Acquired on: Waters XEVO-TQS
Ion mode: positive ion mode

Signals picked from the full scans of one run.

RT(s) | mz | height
575 | 160.409 | 2.7e6
576 | 123.670 | 3.3e6
576 | 130.198 | 3.2e6
576 | 226.974 | 3.2e6
576 | 278.818 | 3.1e6
577 | 198.940 | 2.8e6
577 | 134.679 | 2.8e6
578 | 218.846 | 3.7e6
578 | 145.176 | 3.5e6
578 | 218.974 | 3.3e6
578 | 162.393 | 3.2e6
578 | 144.600 | 3.2e6
578 | 140.567 | 2.3e6
579 | 149.656 | 3.0e6
580 | 148.376 | 3.3e6
580 | 88.019 | 2.3e6
581 | 150.168 | 3.5e6
581 | 199.196 | 3.3e6
581 | 101.972 | 3.3e6
581 | 98.324 | 3.0e6
581 | 227.294 | 2.7e6
581 | 198.684 | 2.6e6
582 | 282.531 | 3.7e6
583 | 150.104 | 3.4e6
583 | 116.117 | 3.1e6
583 | 141.399 | 2.6e6
584 | 149.912 | 3.6e6
584 | 115.989 | 3.3e6
584 | 111.317 | 3.1e6
585 | 219.038 | 3.3e6
585 | 97.684 | 3.3e6
585 | 104.020 | 2.8e6
586 | 200.220 | 3.7e6
586 | 55.952 | 3.1e6
586 | 150.040 | 2.9e6
587 | 164.377 | 3.1e6
588 | 96.276 | 3.8e6
588 | 140.887 | 3.3e6
588 | 115.861 | 3.3e6
588 | 115.669 | 3.1e6
590 | 124.054 | 3.4e6
590 | 183.451 | 3.1e6
590 | 190.875 | 2.9e6
590 | 218.910 | 2.8e6
590 | 84.819 | 2.7e6
592 | 226.782 | 2.7e6
593 | 123.478 | 2.7e6
594 | 160.409 | 3.2e6
596 | 149.656 | 3.7e6
596 | 160.089 | 3.1e6
